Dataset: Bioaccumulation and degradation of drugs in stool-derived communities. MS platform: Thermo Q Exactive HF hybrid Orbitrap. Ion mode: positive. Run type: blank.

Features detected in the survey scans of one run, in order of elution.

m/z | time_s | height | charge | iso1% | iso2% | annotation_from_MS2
74.0969 | 158 | 1.8e6 | - | - | - |
132.1021 | 159 | 1.4e7 | - | - | - |
118.0865 | 159 | 8.4e6 | - | - | - |
90.0554 | 159 | 3.2e6 | - | - | - |
93.0742 | 160 | 3.2e7 | 1 | 3 | - |
135.0957 | 160 | 1.6e6 | - | - | - |
214.9806 | 160 | 1.1e6 | - | - | - |
175.1191 | 160 | 9.7e5 | 1 | 7 | - | Arginine, C6H14N4O2 [M+H]+
137.0378 | 160 | 1.5e6 | 1 | 4 | - |
79.0217 | 161 | 2.9e6 | - | - | - |
118.0654 | 161 | 1.8e6 | - | - | - |
86.0969 | 161 | 4.0e6 | - | - | - | C5H12N+
124.0871 | 161 | 1.5e6 | - | - | - | C6H10N3+
74.0969 | 161 | 1.4e6 | - | - | - |
90.0554 | 162 | 3.0e6 | - | - | - |
88.1125 | 162 | 1.1e6 | - | - | - |
182.9853 | 163 | 2.1e6 | 1 | 5 | - |
114.0916 | 163 | 9.7e5 | - | - | - | C6H12NO+
86.0968 | 163 | 3.6e6 | - | - | - | C5H12N+
118.0654 | 165 | 1.8e6 | - | - | - |
74.0970 | 165 | 1.4e6 | - | - | - |
124.0871 | 166 | 1.4e6 | - | - | - | C6H10N3+
118.0865 | 167 | 7.6e6 | - | - | - |
174.1035 | 167 | 1.5e6 | 1 | 6 | 6 |
152.1079 | 168 | 4.8e6 | 1 | 5 | - |
135.0814 | 168 | 1.8e6 | 1 | 5 | - |
109.0690 | 168 | 1.7e7 | 1 | 3 | 1 |
175.1190 | 168 | 2.8e6 | 1 | 6 | - | Arginine, C6H14N4O2 [M+H]+
258.1103 | 168 | 2.3e6 | 1 | 9 | - | C8H21NO6P+
63.0638 | 168 | 1.8e6 | - | - | - |
102.1281 | 168 | 1.5e6 | - | - | - | C6H16N+
91.0585 | 168 | 1.1e6 | - | - | - |
153.0327 | 168 | 1.1e6 | - | - | - |
148.0605 | 168 | 2.3e6 | 1 | 6 | - | glutamic acid, C5H9NO4 [M+H]+
72.0814 | 168 | 1.5e6 | - | - | - |
147.1129 | 168 | 1.2e6 | 1 | 7 | - |
151.0793 | 169 | 2.1e7 | 1 | 6 | 1 |
133.0688 | 169 | 2.8e6 | - | - | - |
118.0865 | 170 | 8.2e6 | - | - | - |
90.0554 | 170 | 3.2e6 | - | - | - |
72.0813 | 170 | 1.6e6 | - | - | - |
86.0969 | 170 | 3.9e6 | - | - | - |
114.0916 | 171 | 1.0e6 | - | - | - | C6H12NO+
118.0865 | 174 | 8.6e6 | - | - | - |
86.0969 | 174 | 4.0e6 | - | - | - |
156.0769 | 174 | 4.0e6 | 1 | 7 | - | histidine, C6H9N3O2 [M+H]+
142.9482 | 174 | 1.1e6 | - | - | - |
118.0654 | 175 | 1.8e6 | - | - | - |
118.0865 | 176 | 8.4e6 | - | - | - |
204.1450 | 177 | 9.4e5 | - | - | - |
182.1629 | 177 | 1.1e8 | 1 | 7 | - |
181.1567 | 177 | 1.5e7 | - | - | - |
175.1191 | 177 | 1.4e7 | 1 | 7 | - | Arginine, C6H14N4O2 [M+H]+
183.1602 | 177 | 1.5e6 | - | - | - |
114.0916 | 177 | 1.1e6 | - | - | - | C6H12NO+
60.0450 | 177 | 9.8e5 | - | - | - |
100.0760 | 177 | 9.7e5 | - | - | - |
86.0969 | 178 | 3.6e6 | - | - | - |
155.1631 | 178 | 7.0e7 | 1 | 6 | - |
138.1366 | 178 | 1.4e7 | 1 | 6 | 11 |
147.1129 | 178 | 6.7e6 | 1 | 6 | 1 |
92.1314 | 178 | 4.7e6 | 1 | 4 | - |
79.0217 | 178 | 4.1e6 | - | - | - |
154.1569 | 178 | 2.2e6 | - | - | - |
118.0654 | 178 | 2.1e6 | - | - | - |
130.0864 | 178 | 2.0e6 | 1 | 6 | - |
177.1450 | 178 | 1.8e6 | - | - | - |
91.1251 | 178 | 1.2e6 | - | - | - |
123.1147 | 178 | 9.5e5 | - | - | - |
86.0969 | 179 | 3.8e6 | - | - | - |
184.9857 | 180 | 1.7e6 | 1 | 7 | 40 |
146.1653 | 183 | 6.2e6 | 1 | 8 | - | spermidine, C7H19N3 [M+H]+
118.0865 | 184 | 7.7e6 | - | - | - |
90.0554 | 184 | 3.0e6 | - | - | - |
79.0217 | 185 | 4.2e6 | - | - | - |
118.0654 | 185 | 2.0e6 | - | - | - |
118.0865 | 189 | 7.5e6 | - | - | - |
390.7045 | 189 | 1.7e6 | 2 | 41 | - |
72.0813 | 190 | 1.6e6 | - | - | - |
79.0217 | 190 | 5.2e6 | - | - | - |
60.0450 | 190 | 1.1e6 | - | - | - |
100.0760 | 190 | 1.0e6 | - | - | - |
141.9587 | 190 | 1.7e6 | 1 | 3 | - |
118.0865 | 193 | 8.1e6 | - | - | - |
72.0813 | 193 | 1.5e6 | - | - | - |
60.0450 | 193 | 1.1e6 | - | - | - |
79.0217 | 193 | 6.0e6 | - | - | - |
90.0554 | 193 | 3.2e6 | - | - | - |
118.0654 | 194 | 2.2e6 | - | - | - |
100.0760 | 194 | 1.1e6 | - | - | - |
90.0554 | 196 | 3.2e6 | - | - | - |
90.0554 | 198 | 3.1e6 | - | - | - |
72.0813 | 198 | 1.5e6 | - | - | - |
60.0450 | 198 | 1.3e6 | - | - | - |
125.9864 | 198 | 1.2e6 | 1 | 5 | - |
118.0865 | 198 | 7.8e6 | - | - | - |
100.0761 | 198 | 1.1e6 | - | - | - |
167.0129 | 198 | 1.0e6 | - | - | - |
79.0217 | 199 | 7.1e6 | - | - | - |
114.0916 | 199 | 1.3e6 | - | - | - |
74.0969 | 200 | 1.6e6 | - | - | - |
118.0654 | 201 | 2.3e6 | - | - | - |
60.0451 | 201 | 1.1e6 | - | - | - |
79.0217 | 204 | 7.2e6 | 1 | 3 | - |
72.0814 | 205 | 1.5e6 | - | - | - |
60.0450 | 205 | 1.2e6 | - | - | - |
100.0760 | 205 | 1.1e6 | - | - | - |
61.0403 | 205 | 9.8e5 | - | - | - |
107.0706 | 205 | 9.3e5 | - | - | - |
72.0813 | 206 | 1.6e6 | - | - | - |
100.0760 | 206 | 1.2e6 | - | - | - |
132.1021 | 207 | 1.5e7 | - | - | - | C6H14NO2+
118.0865 | 207 | 7.9e6 | - | - | - |
86.0969 | 207 | 4.5e6 | - | - | - |
90.0554 | 207 | 3.3e6 | 1 | 4 | - |
118.0654 | 207 | 2.4e6 | - | - | - |
74.0969 | 207 | 1.4e6 | - | - | - |
72.0813 | 207 | 1.7e6 | - | - | - |
114.0916 | 208 | 1.3e6 | - | - | - |
100.0761 | 208 | 1.1e6 | - | - | - |
118.0865 | 209 | 8.2e6 | - | - | - |
118.0865 | 211 | 7.0e6 | - | - | - |
61.0402 | 212 | 1.2e6 | - | - | - |
72.0813 | 213 | 1.7e6 | - | - | - |
74.0969 | 213 | 1.2e6 | - | - | - |
118.0865 | 214 | 6.9e6 | - | - | - |
79.0217 | 215 | 4.6e6 | - | - | - |
61.0402 | 215 | 1.2e6 | - | - | - |
74.0969 | 215 | 1.2e6 | - | - | - |
86.0968 | 215 | 3.8e6 | - | - | - |
118.0865 | 216 | 6.7e6 | - | - | - |
100.0760 | 217 | 1.1e6 | - | - | - |
118.0654 | 218 | 2.2e6 | - | - | - |
86.0969 | 218 | 4.1e6 | - | - | - |
74.0969 | 219 | 1.5e6 | - | - | - |
61.0402 | 220 | 1.2e6 | - | - | - |
100.0760 | 220 | 1.1e6 | - | - | - |
118.0865 | 221 | 6.6e6 | - | - | - |
102.1281 | 221 | 1.2e6 | - | - | - | C6H16N+
61.0402 | 223 | 1.2e6 | - | - | - |
79.0217 | 223 | 3.7e6 | - | - | - |
61.0402 | 224 | 1.1e6 | - | - | - |
60.0450 | 225 | 1.7e6 | - | - | - |
124.0871 | 225 | 1.1e6 | - | - | - | C6H10N3+
118.0865 | 226 | 6.6e6 | - | - | - | C5H12NO2+
61.0402 | 226 | 1.3e6 | - | - | - |
114.0916 | 226 | 1.1e6 | - | - | - | C6H12NO+
